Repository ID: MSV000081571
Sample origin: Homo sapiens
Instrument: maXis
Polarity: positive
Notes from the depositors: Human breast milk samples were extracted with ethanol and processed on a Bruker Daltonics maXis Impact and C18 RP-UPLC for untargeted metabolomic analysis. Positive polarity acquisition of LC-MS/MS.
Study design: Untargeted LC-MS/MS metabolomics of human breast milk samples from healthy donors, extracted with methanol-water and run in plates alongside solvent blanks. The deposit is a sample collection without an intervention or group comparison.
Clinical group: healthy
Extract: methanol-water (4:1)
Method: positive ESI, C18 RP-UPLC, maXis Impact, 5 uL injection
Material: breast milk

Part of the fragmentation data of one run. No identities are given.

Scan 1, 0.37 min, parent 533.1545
97.028 4
161.028 4
182.033 21
191.038 38
200.043 25
254.054 4
261.028 8
263.060 27
272.065 59
279.039 12
281.069 28
321.048 14
344.082 12
353.091 53
362.096 100
363.058 5
363.099 10
381.069 4

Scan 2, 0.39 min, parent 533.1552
127.038 3
182.032 20
191.039 35
200.043 27
242.053 5
261.028 9
263.060 26
272.065 43
279.041 12
281.070 23
321.049 10
332.085 9
344.086 10
353.091 34
362.096 100
363.056 5
363.095 9
381.073 5

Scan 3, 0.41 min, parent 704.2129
145.049 5
163.060 16
272.064 3
281.070 2
325.114 6
353.091 6
362.096 43
363.099 3
365.105 100
366.109 6

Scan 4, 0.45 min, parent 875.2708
353.090 4
362.096 100
363.099 8
364.094 2
533.154 11
533.653 5
534.156 2

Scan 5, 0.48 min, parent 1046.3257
163.060 4
325.111 5
343.123 3
362.096 100
363.098 8
364.095 4
365.106 13
533.155 40
533.656 15
534.158 5

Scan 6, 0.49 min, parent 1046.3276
163.060 4
325.111 5
343.125 4
362.096 100
363.100 12
365.105 14
533.153 46
533.654 15
534.156 6

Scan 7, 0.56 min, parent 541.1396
97.030 17
145.050 11
174.969 11
198.967 19
258.997 15
271.049 19
275.008 15
277.001 100
278.002 11
288.996 19
295.011 24
301.001 10
307.013 12
337.024 31
338.024 11
370.076 15
379.029 43
397.044 47

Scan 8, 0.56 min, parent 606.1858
170.039 8
191.038 21
200.043 18
209.045 7
255.060 7
263.058 8
264.069 31
272.062 23
280.045 9
281.076 21
321.045 7
332.103 12
353.091 32
362.095 100
363.056 8
363.104 12
427.076 14
435.126 46

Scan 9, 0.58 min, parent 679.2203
163.058 3
337.103 11
362.099 2
365.106 100
366.107 15
367.104 3

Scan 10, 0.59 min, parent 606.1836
124.088 7
191.037 7
200.043 23
209.046 7
261.026 7
263.062 12
264.067 26
272.066 16
273.070 8
281.066 26
291.033 8
321.050 14
332.082 6
353.093 25
362.097 100
365.112 7
381.077 9
435.132 26

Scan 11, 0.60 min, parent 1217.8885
163.061 4
325.110 6
343.125 9
360.151 4
362.096 100
363.095 8
364.094 3
365.107 11
366.136 3
381.077 3
533.154 81
533.656 28
534.157 11
534.666 2
704.216 9
704.716 5
876.291 5
877.304 3

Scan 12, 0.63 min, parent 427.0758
138.052 7
161.010 13
170.998 15
177.006 19
185.017 7
189.004 17
201.003 13
203.027 11
207.019 9
213.006 9
219.017 11
237.029 32
255.037 7
261.027 53
262.034 6
279.039 100
280.047 7
297.061 6

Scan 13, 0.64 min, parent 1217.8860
204.085 5
325.114 3
343.121 6
360.151 4
362.095 100
363.096 10
364.103 3
365.106 15
366.133 3
387.084 3
533.155 82
533.656 36
534.155 7
534.654 3
704.209 11
704.713 8
707.208 4
876.292 5

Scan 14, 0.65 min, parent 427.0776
97.028 8
127.041 6
143.004 6
158.998 6
161.018 14
189.015 11
194.994 12
201.010 22
203.024 6
219.020 30
237.026 11
261.027 62
262.032 6
279.037 100
280.043 10
297.048 6
307.032 8
321.051 7

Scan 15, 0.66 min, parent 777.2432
200.042 4
258.992 4
264.069 11
277.002 12
337.015 7
353.089 8
362.097 100
363.111 7
370.049 5
397.046 20
415.010 6
433.022 31
434.023 5
435.024 9
435.127 68
436.017 4
436.132 8
632.205 4

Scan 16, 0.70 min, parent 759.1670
261.025 30
279.040 47
312.032 7
321.047 52
322.049 7
362.109 11
417.051 17
419.047 16
435.057 34
437.054 19
438.052 7
483.104 100
484.107 6
485.093 7
543.116 7
544.135 8
603.148 54
604.150 9

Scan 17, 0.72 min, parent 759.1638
261.026 40
279.041 44
321.049 88
362.092 13
365.102 14
366.138 12
417.050 22
418.049 8
435.055 31
436.058 12
437.050 10
441.094 10
483.104 100
484.104 18
536.090 8
543.118 17
603.149 28
604.145 11

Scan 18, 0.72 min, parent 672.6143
97.033 7
182.038 14
191.039 46
200.040 8
242.049 9
263.060 42
272.061 59
273.066 8
301.022 7
321.051 20
331.037 10
344.092 12
353.091 41
359.001 10
362.098 100
363.063 12
365.107 9
379.997 8

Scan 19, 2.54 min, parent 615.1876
140.021 3
197.068 3
223.023 3
224.907 2
301.076 12
302.072 3
304.081 2
317.861 2
321.071 3
337.106 100
338.110 17
338.186 3
339.123 3
387.097 3
435.493 3
454.432 4
456.866 2
490.009 3

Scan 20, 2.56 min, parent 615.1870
194.971 2
301.072 24
301.123 3
302.072 3
337.104 100
338.108 19
403.391 2
537.980 3

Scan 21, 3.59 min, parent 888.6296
120.080 19
183.022 7
183.148 23
189.128 7
191.118 11
211.148 17
212.140 11
219.108 12
286.176 100
287.182 19
293.142 7
314.159 7
385.246 9
621.335 7
622.030 9
774.014 11
807.969 8
808.789 8

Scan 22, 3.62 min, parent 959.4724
129.061 4
143.114 5
183.150 18
189.123 5
211.142 28
212.147 5
284.158 6
286.175 100
287.182 15
385.246 6
787.626 4
825.875 4
858.399 5
858.657 9
858.892 6
888.205 5
925.517 4
955.440 4

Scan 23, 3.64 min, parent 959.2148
183.148 26
184.173 5
209.166 4
211.144 28
212.146 4
213.157 5
286.176 100
287.182 18
493.315 4
568.315 4
635.287 4
764.620 4
807.691 7
830.415 5
858.408 13
858.916 8
859.408 5
911.918 4

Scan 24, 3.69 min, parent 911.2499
82.072 5
86.096 8
120.077 9
121.084 6
183.150 20
189.122 8
194.082 5
211.143 16
233.165 21
261.165 23
286.175 100
287.179 12
308.129 8
332.199 9
385.246 9
769.858 5
860.758 6
888.777 5

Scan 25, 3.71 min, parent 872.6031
157.133 48
158.137 6
183.148 33
184.149 8
185.130 6
189.123 18
211.144 27
212.145 12
244.092 12
245.099 7
286.176 100
287.183 11
330.127 6
385.242 9
522.292 12
714.394 5
773.351 5
843.443 7

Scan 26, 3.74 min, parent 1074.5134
183.148 23
189.120 7
211.142 11
212.146 9
286.177 100
337.100 6
385.252 7
406.917 6
501.309 5
507.259 5
534.737 6
750.968 6
836.808 7
838.301 6
892.043 7
932.423 7
978.792 10
979.797 8

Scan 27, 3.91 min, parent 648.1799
155.071 5
310.922 4
311.074 6
333.063 88
334.067 10
335.063 9
336.064 6
337.105 100
338.105 20
339.119 5
348.896 5
369.093 4
377.952 6
385.053 7
415.108 5
418.937 4
525.033 7
582.423 5

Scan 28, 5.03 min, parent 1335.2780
136.075 22
183.148 31
211.145 33
226.118 100
268.164 28
323.170 23
327.166 16
340.164 17
408.260 15
410.239 37
436.253 52
453.244 21
473.237 37
566.328 22
578.294 16
598.297 19
624.371 31
1144.642 18

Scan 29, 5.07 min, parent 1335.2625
136.074 17
169.094 16
183.148 40
197.127 16
198.124 18
211.145 41
217.130 18
226.118 100
268.163 17
323.173 17
340.163 19
367.233 29
436.252 31
453.243 21
480.316 22
511.289 24
624.374 17
1143.629 20

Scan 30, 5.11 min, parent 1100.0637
129.100 13
183.148 45
198.122 23
211.142 24
217.131 16
226.117 100
268.168 12
282.181 12
294.173 12
323.168 17
324.224 14
410.239 15
436.253 22
453.239 20
470.244 12
511.296 23
624.371 13
663.423 12

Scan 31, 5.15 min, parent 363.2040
183.069 6
201.078 10
219.090 24
237.100 100
238.103 8
255.113 12
256.114 3
363.205 2

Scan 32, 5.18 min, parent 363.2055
84.997 4
105.034 3
112.988 3
160.024 5
163.023 5
183.070 11
201.083 12
202.081 5
219.091 19
220.096 5
237.101 100
238.102 13
255.062 4
255.107 13
265.136 3
279.121 4
296.964 5
333.030 4

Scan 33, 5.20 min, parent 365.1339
105.030 6
118.092 7
172.958 6
179.021 6
185.045 6
201.079 20
219.091 24
219.970 8
237.101 100
238.106 16
239.100 10
245.064 7
249.082 7
255.114 15
279.087 5
289.130 6
299.009 6
331.214 13

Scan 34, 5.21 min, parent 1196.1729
169.133 21
183.150 46
211.146 35
226.118 100
268.129 36
286.139 50
323.169 21
327.176 26
371.223 22
381.217 49
399.229 24
436.250 38
507.223 21
511.282 23
624.370 23
1059.608 27
1060.593 32
1143.646 33

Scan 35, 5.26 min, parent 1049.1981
115.087 20
129.100 18
169.133 23
183.149 47
198.122 40
211.144 36
226.119 100
261.126 19
323.165 26
324.227 18
367.234 24
410.241 24
436.252 24
453.246 20
470.246 20
624.374 18
697.371 23
776.460 18

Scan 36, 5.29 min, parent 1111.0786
183.150 44
198.123 34
207.117 17
211.144 42
226.118 100
268.164 24
282.179 15
323.171 26
324.229 21
327.164 18
410.240 21
422.242 15
436.256 42
453.241 24
480.314 16
511.291 15
533.304 20
624.370 16

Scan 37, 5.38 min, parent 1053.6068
169.128 15
183.148 35
211.146 16
217.136 14
226.118 100
227.119 23
231.114 17
245.130 12
257.128 14
261.093 14
268.165 18
323.169 18
337.114 13
340.182 15
436.253 23
453.247 26
480.322 14
533.314 20

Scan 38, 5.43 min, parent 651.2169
285.023 7
337.106 100
338.109 10
339.113 11
339.210 7
359.029 6
373.009 7
383.039 7
424.449 7
445.998 7
456.881 7
465.074 6
489.205 8
493.475 8
513.999 6
581.050 7
588.980 6
591.109 7

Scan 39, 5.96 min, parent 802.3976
107.081 7
122.062 9
134.070 7
140.070 15
152.072 17
188.089 11
220.036 15
294.070 7
337.274 100
338.277 15
538.293 12
539.303 11
556.302 91
557.303 28
568.305 5
586.313 13
604.326 13
766.378 9

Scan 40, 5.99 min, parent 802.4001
122.057 9
140.073 5
152.073 12
170.080 8
188.094 6
220.034 13
294.072 8
337.273 100
338.274 12
478.294 10
538.291 29
539.301 9
556.300 78
557.307 23
568.307 9
586.317 6
587.316 5
604.324 6

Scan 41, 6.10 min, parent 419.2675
211.100 12
229.111 18
230.115 3
247.121 56
248.123 6
265.132 100
266.134 9
283.142 12
419.268 5

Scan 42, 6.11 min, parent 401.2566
211.102 14
229.111 15
247.122 61
248.131 3
249.157 10
265.132 100
266.138 8
283.141 19

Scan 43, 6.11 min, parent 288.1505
149.010 2
154.960 2
175.019 2
176.017 3
184.011 2
199.068 2
211.098 15
220.109 3
229.111 18
230.991 3
247.120 45
248.123 9
265.073 3
265.132 100
266.136 14
267.134 4
281.126 2
283.141 17

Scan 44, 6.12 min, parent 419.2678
211.101 11
215.022 2
229.111 15
247.122 64
248.125 5
265.132 100
266.136 11
267.141 3
270.138 2
283.144 15
288.147 2
419.273 3

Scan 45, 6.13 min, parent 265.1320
119.958 2
128.988 2
134.994 2
146.999 2
147.036 2
149.043 2
155.034 2
163.107 2
165.007 2
211.101 20
212.102 5
229.110 14
230.116 4
247.120 61
247.199 2
248.124 8
249.154 3
265.131 100

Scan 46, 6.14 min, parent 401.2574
133.968 4
169.057 2
197.013 3
211.057 2
211.099 13
229.113 10
247.122 61
248.121 5
249.157 6
265.132 100
265.185 2
266.133 8
283.140 14
284.155 3
309.177 3
325.164 3
359.243 3
399.310 4

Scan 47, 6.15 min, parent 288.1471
135.002 5
148.960 5
179.055 5
197.053 7
198.943 5
205.003 5
211.104 24
229.109 38
230.110 8
242.246 5
247.122 65
248.131 9
263.119 5
265.132 100
266.136 16
267.139 5
271.125 5
283.145 11

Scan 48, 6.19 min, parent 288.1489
84.961 8
97.002 7
97.994 7
136.002 6
136.919 7
149.121 7
169.928 7
171.010 6
171.052 6
211.099 34
224.983 6
229.107 18
247.121 61
248.126 11
265.135 100
268.319 6
269.134 6
283.142 11

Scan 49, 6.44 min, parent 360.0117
105.034 5
138.997 5
163.074 7
168.996 4
197.010 4
239.131 26
243.126 4
257.142 34
265.108 5
275.153 100
275.215 5
276.157 14
293.163 85
294.127 4
294.166 6
311.168 8
321.217 5
339.145 4

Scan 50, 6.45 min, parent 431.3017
112.027 16
131.002 30
149.012 29
167.023 52
203.112 37
223.049 100
239.132 19
241.057 7
257.142 20
257.211 12
275.152 90
276.155 20
293.164 31
294.195 32
294.695 17
331.179 59
349.191 58
350.196 7

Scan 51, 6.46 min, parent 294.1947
98.973 8
109.099 8
112.991 8
119.000 4
123.130 4
131.001 35
149.011 41
167.021 31
184.181 5
201.182 6
223.052 20
239.131 23
240.140 6
257.143 44
275.152 100
276.154 12
277.156 4
283.156 4

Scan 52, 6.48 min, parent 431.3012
109.099 14
112.029 18
131.000 29
149.010 37
167.022 73
203.111 37
212.117 11
223.050 91
239.135 18
257.142 41
275.152 100
276.156 12
293.164 45
294.169 19
294.195 33
331.176 71
332.177 21
349.188 87

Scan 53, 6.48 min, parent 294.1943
95.999 6
98.975 5
109.101 9
112.030 7
131.000 30
149.011 32
167.024 59
172.955 5
214.872 6
223.048 34
237.110 7
239.132 30
257.140 32
259.154 5
273.138 6
275.151 100
276.157 16
279.143 9

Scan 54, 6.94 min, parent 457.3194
239.132 12
257.142 17
258.148 2
275.152 100
276.155 13
277.185 4
293.163 38
294.166 5
311.173 6

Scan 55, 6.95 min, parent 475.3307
239.131 13
257.142 21
258.147 3
275.153 100
276.155 13
277.160 2
293.162 53
294.168 5
311.174 7
457.324 2

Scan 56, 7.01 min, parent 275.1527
110.974 1
112.985 1
128.988 2
143.039 1
145.015 1
155.032 1
155.131 1
173.011 1
175.935 1
187.034 2
224.164 1
239.130 14
240.133 4
244.128 1
257.141 34
258.146 3
273.138 2
275.153 100

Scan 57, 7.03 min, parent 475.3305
217.042 2
239.128 6
240.133 2
257.144 28
275.070 2
275.154 100
276.155 13
279.041 3
293.107 3
293.163 54
294.172 11
311.172 8
352.954 2
439.309 3

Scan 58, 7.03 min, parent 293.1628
147.033 4
155.088 2
202.806 2
219.172 3
239.133 22
240.136 3
246.228 2
257.144 35
258.148 6
258.229 2
259.140 4
274.213 2
275.153 100
275.199 4
275.332 3
276.154 13
277.187 3
293.163 54

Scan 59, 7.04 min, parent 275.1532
123.013 2
133.016 1
138.986 1
146.996 3
147.028 1
149.027 1
155.036 2
158.055 1
163.038 1
179.015 1
206.049 2
233.104 2
239.132 19
240.136 6
257.141 15
257.195 2
258.145 8
275.153 100

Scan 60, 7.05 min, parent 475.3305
170.096 2
239.131 17
240.136 2
257.142 20
258.144 3
275.154 100
276.156 15
293.166 34
294.169 6
311.179 9
425.013 2
457.314 3

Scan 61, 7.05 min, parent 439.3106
190.967 7
224.062 4
239.135 26
255.083 4
257.143 26
259.139 4
275.153 100
275.244 5
275.324 4
276.153 23
293.164 51
298.067 4
311.178 13
312.989 5
325.091 4
341.269 4
351.151 4
383.317 4

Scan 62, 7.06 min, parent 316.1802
105.035 22
128.984 7
135.010 4
149.059 20
178.973 5
239.128 24
243.069 5
257.141 25
258.153 6
261.132 5
271.098 9
275.151 100
276.155 20
277.187 4
293.163 40
294.173 6
309.137 8
311.174 6

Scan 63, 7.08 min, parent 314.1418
105.033 26
107.085 6
149.061 26
152.021 9
163.007 6
167.023 10
172.989 6
176.998 6
227.001 6
239.128 17
257.144 31
258.145 7
269.142 6
275.153 100
291.122 10
293.163 54
309.136 8
311.206 9

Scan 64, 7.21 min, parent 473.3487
112.029 17
131.002 19
149.012 32
167.023 50
217.127 57
223.049 74
226.130 11
267.164 20
285.174 31
285.241 14
303.184 100
304.186 15
321.194 31
322.226 55
322.727 16
359.210 70
377.220 56
378.223 10

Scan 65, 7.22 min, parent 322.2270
95.088 7
109.097 5
112.029 4
113.033 3
131.002 18
134.994 5
149.013 42
167.022 42
185.030 5
211.201 5
223.051 17
229.217 3
267.165 34
268.165 3
285.174 38
285.241 6
303.185 100
304.187 21

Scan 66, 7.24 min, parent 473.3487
112.027 25
131.002 21
149.012 17
167.022 40
217.128 38
223.049 80
226.132 8
267.164 13
285.174 24
285.243 9
303.184 100
304.189 17
321.194 19
322.227 37
322.728 14
359.209 53
377.221 45
378.225 11

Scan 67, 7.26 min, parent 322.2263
93.070 8
95.087 5
103.024 5
109.099 5
112.026 10
116.986 4
131.000 23
149.012 10
167.023 41
211.202 5
223.047 16
267.163 22
268.164 4
285.174 35
285.247 11
286.181 6
303.185 100
304.186 20

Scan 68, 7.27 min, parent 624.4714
217.126 9
223.049 5
303.185 4
321.239 4
322.226 24
322.728 7
323.229 2
325.234 86
326.238 5
359.209 6
377.221 5
393.969 3
455.988 3
475.995 4
477.990 5
540.007 15
558.016 4
622.028 100

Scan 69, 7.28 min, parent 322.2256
95.091 5
112.991 5
131.002 26
149.012 30
167.024 30
174.993 4
185.031 6
203.052 5
211.198 6
217.127 7
223.048 17
267.162 22
277.086 5
285.176 18
285.240 11
301.168 8
303.186 100
304.183 8

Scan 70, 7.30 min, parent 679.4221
184.073 10
267.159 7
285.174 22
303.184 100
304.188 11
321.194 21
341.198 26
359.213 36
360.213 9
375.249 30
376.253 7
377.174 7
377.222 15
395.186 7
551.399 6
569.409 23
570.409 9
587.415 6

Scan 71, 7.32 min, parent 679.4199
267.163 9
285.174 26
286.177 5
303.186 100
304.187 13
305.183 5
321.194 14
341.197 13
359.211 35
360.214 9
375.251 13
376.256 9
377.224 13
395.186 7
492.324 5
551.398 11
569.407 19
643.444 4

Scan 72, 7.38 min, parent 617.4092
184.084 4
190.041 4
227.053 5
303.185 10
315.163 100
316.162 15
321.241 5
331.203 5
333.172 28
337.110 7
355.215 7
359.103 4
380.653 4
393.980 5
405.105 4
475.990 7
477.979 10
540.002 21

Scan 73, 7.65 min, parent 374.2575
95.087 12
107.086 13
109.100 9
119.082 11
123.118 13
131.001 20
137.130 12
149.010 16
161.133 9
167.023 35
175.147 17
197.115 11
245.224 10
263.238 21
319.190 27
337.203 100
338.213 14
355.213 27

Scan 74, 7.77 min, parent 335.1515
130.998 11
140.987 18
151.011 11
156.981 14
158.996 17
161.009 16
168.992 10
169.017 13
172.988 14
174.989 11
189.004 37
195.000 10
203.015 11
205.033 11
237.042 10
279.085 11
317.182 100
318.181 16
